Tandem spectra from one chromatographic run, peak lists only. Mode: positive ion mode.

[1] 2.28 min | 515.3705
idx | m/z | int
1 | 247.1693 | 6
2 | 321.2439 | 15
3 | 411.1719 | 40
4 | 437.2011 | 11
5 | 455.1853 | 34
6 | 455.2110 | 7
7 | 456.2845 | 9
8 | 474.2631 | 18
9 | 474.3015 | 7
10 | 515.3665 | 100

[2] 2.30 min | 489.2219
idx | m/z | int
1 | 146.8775 | 5
2 | 148.8899 | 7
3 | 232.9835 | 34
4 | 233.0049 | 5
5 | 250.9978 | 9
6 | 294.9547 | 6
7 | 294.9988 | 11
8 | 433.1564 | 7
9 | 448.2375 | 4
10 | 489.2202 | 100

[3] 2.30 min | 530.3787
idx | m/z | int
1 | 232.9833 | 23
2 | 250.9949 | 3
3 | 341.3024 | 3
4 | 445.3378 | 2
5 | 471.2767 | 4
6 | 471.3164 | 3
7 | 489.2242 | 100
8 | 489.3246 | 3
9 | 507.2339 | 4
10 | 530.3717 | 21

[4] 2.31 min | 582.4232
idx | m/z | int
1 | 104.1071 | 9
2 | 184.0723 | 45
3 | 184.0878 | 7
4 | 481.1768 | 7
5 | 522.3049 | 22
6 | 524.3713 | 100
7 | 524.4089 | 4
8 | 564.3469 | 3

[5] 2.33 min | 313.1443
idx | m/z | int
1 | 65.0444 | 3
2 | 91.0568 | 15
3 | 149.0253 | 14
4 | 225.1102 | 4
5 | 253.2150 | 2
6 | 295.1948 | 100
7 | 295.2338 | 3

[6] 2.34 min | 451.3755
idx | m/z | int
1 | 59.0631 | 23
2 | 59.0721 | 5
3 | 195.0367 | 34
4 | 415.3483 | 98
5 | 433.2997 | 38
6 | 433.3569 | 100
7 | 433.3775 | 25

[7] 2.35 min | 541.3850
idx | m/z | int
1 | 195.0302 | 4
2 | 437.2668 | 6
3 | 470.4118 | 13
4 | 524.4383 | 28
5 | 541.3903 | 100

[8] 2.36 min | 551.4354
idx | m/z | int
1 | 104.1096 | 27
2 | 184.0744 | 100
3 | 185.0795 | 28
4 | 232.9758 | 18
5 | 295.1990 | 55
6 | 313.2002 | 17
7 | 487.4189 | 16
8 | 491.2230 | 64
9 | 491.2577 | 52
10 | 524.3737 | 27

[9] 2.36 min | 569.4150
idx | m/z | int
1 | 219.1761 | 7
2 | 376.3390 | 3
3 | 466.2409 | 11
4 | 509.3160 | 5
5 | 511.2072 | 3
6 | 511.3781 | 5
7 | 524.3705 | 4
8 | 533.4807 | 6
9 | 551.4646 | 5
10 | 569.4182 | 100

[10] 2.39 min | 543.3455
idx | m/z | int
1 | 104.1092 | 11
2 | 184.0732 | 10
3 | 316.9458 | 3
4 | 341.3030 | 7
5 | 459.2137 | 5
6 | 506.2843 | 3
7 | 506.3589 | 14
8 | 513.8055 | 8
9 | 541.6345 | 3
10 | 543.3448 | 100

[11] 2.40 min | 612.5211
idx | m/z | int
1 | 391.3604 | 26
2 | 405.3810 | 23
3 | 435.3458 | 37
4 | 449.2634 | 28
5 | 552.3638 | 14
6 | 559.4559 | 14
7 | 559.4784 | 54
8 | 577.4773 | 100
9 | 595.4898 | 69
10 | 612.5120 | 22

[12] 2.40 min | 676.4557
idx | m/z | int
1 | 124.9981 | 3
2 | 184.0731 | 24
3 | 341.3109 | 3
4 | 616.1758 | 15
5 | 616.2039 | 4
6 | 676.4493 | 100

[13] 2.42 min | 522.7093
idx | m/z | int
1 | 86.1009 | 6
2 | 104.1071 | 16
3 | 124.9985 | 7
4 | 184.0745 | 100
5 | 258.1077 | 5
6 | 468.3882 | 21
7 | 504.3616 | 14
8 | 504.4154 | 51
9 | 506.3586 | 22

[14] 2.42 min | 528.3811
idx | m/z | int
1 | 104.1100 | 7
2 | 105.1185 | 7
3 | 125.0048 | 19
4 | 127.0055 | 4
5 | 184.0706 | 48
6 | 185.0760 | 25
7 | 186.0805 | 61
8 | 487.3178 | 11
9 | 510.3731 | 100

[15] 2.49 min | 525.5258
idx | m/z | int
1 | 86.0984 | 4
2 | 104.1082 | 23
3 | 105.1113 | 6
4 | 125.0004 | 6
5 | 184.0736 | 100
6 | 185.0767 | 28
7 | 342.3094 | 6
8 | 448.2915 | 3
9 | 507.3645 | 47
10 | 523.7134 | 6

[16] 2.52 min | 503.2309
idx | m/z | int
1 | 129.0081 | 4
2 | 147.0197 | 21
3 | 321.0061 | 6
4 | 321.0313 | 39
5 | 321.2227 | 9
6 | 377.0956 | 100
7 | 433.1516 | 34
8 | 443.0068 | 14
9 | 447.1646 | 3
10 | 503.2328 | 81

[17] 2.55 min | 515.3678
idx | m/z | int
1 | 146.8754 | 14
2 | 148.8899 | 9
3 | 232.9829 | 100
4 | 247.1687 | 4
5 | 250.9895 | 21
6 | 321.2149 | 13
7 | 513.6116 | 6
8 | 515.3670 | 49

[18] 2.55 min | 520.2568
idx | m/z | int
1 | 147.0176 | 4
2 | 321.0292 | 47
3 | 377.0905 | 97
4 | 377.1199 | 3
5 | 433.1666 | 7
6 | 479.1893 | 11
7 | 479.2111 | 36
8 | 503.2307 | 100
9 | 503.2692 | 18
10 | 520.2619 | 79

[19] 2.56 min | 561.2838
idx | m/z | int
1 | 59.0641 | 15
2 | 192.9644 | 8
3 | 441.1563 | 5
4 | 441.1711 | 2
5 | 459.2153 | 31
6 | 501.2866 | 5
7 | 520.2648 | 8
8 | 520.2891 | 8
9 | 561.2844 | 100

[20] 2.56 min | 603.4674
idx | m/z | int
1 | 195.0372 | 3
2 | 321.2114 | 100
3 | 321.2473 | 2
4 | 339.2185 | 10
5 | 562.3851 | 3
6 | 603.4705 | 86

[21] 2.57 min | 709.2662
idx | m/z | int
1 | 146.8737 | 3
2 | 148.8895 | 3
3 | 232.9846 | 13
4 | 324.9062 | 16
5 | 426.9894 | 2
6 | 427.0144 | 99
7 | 445.0153 | 11
8 | 709.2631 | 100

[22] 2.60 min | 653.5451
idx | m/z | int
1 | 59.0663 | 16
2 | 184.0817 | 6
3 | 459.3375 | 6
4 | 581.2505 | 34
5 | 637.3096 | 100
6 | 638.3178 | 5
7 | 653.5419 | 88

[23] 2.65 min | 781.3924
idx | m/z | int
1 | 369.1844 | 4
2 | 652.2487 | 3
3 | 660.2925 | 8
4 | 708.3079 | 14
5 | 718.3298 | 2
6 | 721.2977 | 6
7 | 764.3693 | 100
8 | 781.3964 | 32

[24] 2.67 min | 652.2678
idx | m/z | int
1 | 337.0236 | 49
2 | 338.0305 | 14
3 | 393.0791 | 19
4 | 469.1057 | 17
5 | 525.1981 | 13
6 | 526.1719 | 42
7 | 526.1818 | 68
8 | 581.2421 | 16
9 | 582.2512 | 100
10 | 643.3099 | 13

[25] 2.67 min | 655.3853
idx | m/z | int
1 | 337.0257 | 3
2 | 393.0875 | 3
3 | 394.0898 | 2
4 | 525.1819 | 4
5 | 526.1853 | 10
6 | 581.2445 | 10
7 | 582.2483 | 39
8 | 637.3066 | 5
9 | 638.3104 | 100

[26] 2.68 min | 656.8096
idx | m/z | int
1 | 393.0858 | 7
2 | 525.1794 | 12
3 | 526.1841 | 16
4 | 581.2432 | 31
5 | 582.2468 | 32
6 | 583.2501 | 29
7 | 637.3035 | 62
8 | 638.3083 | 15
9 | 639.3108 | 100
10 | 656.8127 | 12

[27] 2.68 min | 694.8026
idx | m/z | int
1 | 253.2469 | 5
2 | 525.1857 | 9
3 | 579.5377 | 100
4 | 581.2482 | 17
5 | 634.4474 | 6
6 | 637.3055 | 41
7 | 637.3362 | 6
8 | 656.2886 | 33
9 | 686.2831 | 22
10 | 694.8054 | 25

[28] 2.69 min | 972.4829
idx | m/z | int
1 | 581.2428 | 14
2 | 637.3062 | 100
3 | 654.3337 | 26
4 | 972.4846 | 17

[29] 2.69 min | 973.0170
idx | m/z | int
1 | 525.1809 | 2
2 | 581.2429 | 17
3 | 582.2438 | 6
4 | 637.3062 | 100
5 | 638.3097 | 51
6 | 654.3307 | 26
7 | 655.3359 | 13

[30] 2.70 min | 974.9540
idx | m/z | int
1 | 525.1715 | 2
2 | 581.2469 | 17
3 | 582.2419 | 3
4 | 637.3043 | 100
5 | 638.3058 | 8
6 | 639.3186 | 3
7 | 654.3323 | 12
8 | 659.2866 | 74
9 | 966.4537 | 4
10 | 974.9573 | 75

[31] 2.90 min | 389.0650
idx | m/z | int
1 | 116.9687 | 27
2 | 134.9792 | 4
3 | 195.0357 | 100
4 | 371.0544 | 19
5 | 389.0651 | 8

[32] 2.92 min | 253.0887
idx | m/z | int
1 | 59.0639 | 43
2 | 88.9384 | 4
3 | 114.9527 | 3
4 | 116.9686 | 80
5 | 134.9791 | 7
6 | 152.9884 | 3
7 | 195.0359 | 100
8 | 253.0889 | 11

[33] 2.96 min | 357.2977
idx | m/z | int
1 | 59.0786 | 20
2 | 67.0569 | 5
3 | 151.1485 | 8
4 | 195.0351 | 19
5 | 256.9639 | 11
6 | 265.2511 | 85
7 | 279.0251 | 100
8 | 297.1849 | 11
9 | 339.2981 | 86

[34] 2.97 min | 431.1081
idx | m/z | int
1 | 116.9661 | 7
2 | 195.0357 | 54
3 | 237.0822 | 100
4 | 431.1120 | 19

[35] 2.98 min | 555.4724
idx | m/z | int
1 | 59.0666 | 11
2 | 223.0602 | 3
3 | 281.0635 | 7
4 | 282.0517 | 22
5 | 356.0678 | 46
6 | 371.0993 | 32
7 | 372.0992 | 100

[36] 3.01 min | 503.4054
idx | m/z | int
1 | 161.1309 | 4
2 | 195.0352 | 52
3 | 467.3911 | 14
4 | 503.4064 | 100

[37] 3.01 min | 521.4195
idx | m/z | int
1 | 195.0323 | 3
2 | 504.4193 | 15
3 | 521.4189 | 100

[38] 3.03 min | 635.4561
idx | m/z | int
1 | 353.1972 | 2
2 | 355.2127 | 44
3 | 635.4512 | 100

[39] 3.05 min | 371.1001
idx | m/z | int
1 | 116.9686 | 81
2 | 134.9791 | 8
3 | 152.9920 | 12
4 | 195.0367 | 100
5 | 268.9491 | 4
6 | 310.9942 | 35
7 | 329.0114 | 33
8 | 353.0578 | 16

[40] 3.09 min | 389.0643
idx | m/z | int
1 | 116.9687 | 35
2 | 134.9785 | 4
3 | 152.9899 | 3
4 | 195.0361 | 100
5 | 371.0550 | 19
6 | 389.0661 | 5

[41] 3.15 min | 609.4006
idx | m/z | int
1 | 167.0729 | 15
2 | 301.1510 | 5
3 | 303.0890 | 5
4 | 393.0373 | 4
5 | 415.1768 | 4
6 | 415.2091 | 100
7 | 433.3679 | 38
8 | 433.3982 | 3
9 | 532.1566 | 10
10 | 609.3932 | 73

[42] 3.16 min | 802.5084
idx | m/z | int
1 | 259.1697 | 9
2 | 379.2100 | 11
3 | 395.1707 | 18
4 | 527.2592 | 9
5 | 561.2374 | 11
6 | 583.3273 | 9
7 | 617.2947 | 20
8 | 673.3730 | 15
9 | 729.3931 | 9
10 | 802.5106 | 100

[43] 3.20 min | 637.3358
idx | m/z | int
1 | 232.9818 | 24
2 | 293.0056 | 8
3 | 325.0254 | 6
4 | 442.9955 | 8
5 | 503.2390 | 61
6 | 517.2545 | 19
7 | 577.2755 | 100
8 | 581.2465 | 24
9 | 619.0092 | 13
10 | 637.3424 | 14

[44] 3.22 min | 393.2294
idx | m/z | int
1 | 115.0734 | 12
2 | 149.0235 | 93
3 | 195.0378 | 10
4 | 217.0193 | 100
5 | 279.1574 | 15
6 | 306.9284 | 78
7 | 323.2177 | 17
8 | 352.3117 | 93
9 | 376.2567 | 13
10 | 376.2727 | 20

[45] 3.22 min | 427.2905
idx | m/z | int
1 | 175.0444 | 74
2 | 217.0181 | 45
3 | 232.9841 | 47
4 | 232.9950 | 27
5 | 323.2283 | 100
6 | 324.9110 | 24
7 | 326.2253 | 26
8 | 367.3044 | 22
9 | 409.2893 | 41
10 | 427.2870 | 57

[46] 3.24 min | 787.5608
idx | m/z | int
1 | 309.2103 | 24
2 | 327.2206 | 2
3 | 383.2463 | 8
4 | 401.2552 | 5
5 | 443.2679 | 80
6 | 635.4932 | 7
7 | 653.5018 | 9
8 | 705.4582 | 2
9 | 727.5367 | 32
10 | 787.5592 | 100

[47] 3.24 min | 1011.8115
idx | m/z | int
1 | 309.2104 | 6
2 | 383.2453 | 2
3 | 635.4922 | 4
4 | 653.5022 | 3
5 | 667.5175 | 96
6 | 727.5413 | 11
7 | 1011.8117 | 100

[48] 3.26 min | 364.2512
idx | m/z | int
1 | 322.2227 | 2
2 | 323.1895 | 3
3 | 323.2276 | 100
4 | 329.2930 | 4
5 | 341.2334 | 10
6 | 347.3011 | 6

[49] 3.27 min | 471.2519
idx | m/z | int
1 | 217.0222 | 7
2 | 309.2151 | 12
3 | 411.0423 | 5
4 | 471.2549 | 100

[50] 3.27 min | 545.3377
idx | m/z | int
1 | 201.0441 | 100
2 | 321.2461 | 10
3 | 450.9991 | 45
4 | 485.2087 | 47

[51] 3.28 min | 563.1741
idx | m/z | int
1 | 75.0032 | 1
2 | 117.0100 | 20
3 | 533.1563 | 15
4 | 561.4078 | 4
5 | 563.1709 | 100

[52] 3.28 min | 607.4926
idx | m/z | int
1 | 165.0902 | 27
2 | 165.0997 | 4
3 | 323.2267 | 90
4 | 341.2354 | 16
5 | 431.3785 | 6
6 | 431.3980 | 36
7 | 547.2335 | 7
8 | 607.5012 | 100

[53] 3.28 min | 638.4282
idx | m/z | int
1 | 59.0631 | 16
2 | 146.8742 | 2
3 | 354.0367 | 4
4 | 517.2568 | 3
5 | 518.2631 | 14
6 | 578.2811 | 16
7 | 582.2327 | 4
8 | 582.2470 | 1
9 | 621.1347 | 3
10 | 638.4240 | 100

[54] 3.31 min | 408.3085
idx | m/z | int
1 | 81.0215 | 21
2 | 178.1192 | 10
3 | 206.1507 | 22
4 | 214.1571 | 11
5 | 221.1749 | 76
6 | 250.1763 | 100
7 | 266.1699 | 30
8 | 307.2499 | 16
9 | 362.3018 | 30
10 | 408.3066 | 58

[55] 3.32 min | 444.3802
idx | m/z | int
1 | 59.0628 | 90
2 | 59.0883 | 5
3 | 324.2359 | 45
4 | 341.2367 | 11
5 | 444.3781 | 100

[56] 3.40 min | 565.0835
idx | m/z | int
1 | 116.9695 | 4
2 | 195.0368 | 26
3 | 268.9501 | 4
4 | 310.9977 | 5
5 | 329.0070 | 14
6 | 353.0432 | 3
7 | 371.0545 | 100
8 | 565.0819 | 9

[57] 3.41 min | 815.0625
idx | m/z | int
1 | 232.9803 | 4
2 | 427.0161 | 62
3 | 445.0110 | 7
4 | 603.0296 | 100
5 | 621.0396 | 87
6 | 621.0691 | 11
7 | 797.0573 | 61
8 | 797.1300 | 4
9 | 815.0604 | 41

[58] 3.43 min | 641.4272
idx | m/z | int
1 | 219.1746 | 100
2 | 219.1968 | 23
3 | 641.4242 | 86

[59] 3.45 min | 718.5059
idx | m/z | int
1 | 184.0712 | 47
2 | 195.0441 | 2
3 | 617.0947 | 8
4 | 718.4975 | 100

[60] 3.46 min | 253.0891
idx | m/z | int
1 | 59.0643 | 46
2 | 88.9377 | 5
3 | 114.9524 | 3
4 | 116.9688 | 76
5 | 134.9796 | 5
6 | 152.9890 | 2
7 | 195.0362 | 100
8 | 253.0878 | 12

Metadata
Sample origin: Homo sapiens
Method: QTOF positive mode
Material: plasma
Study: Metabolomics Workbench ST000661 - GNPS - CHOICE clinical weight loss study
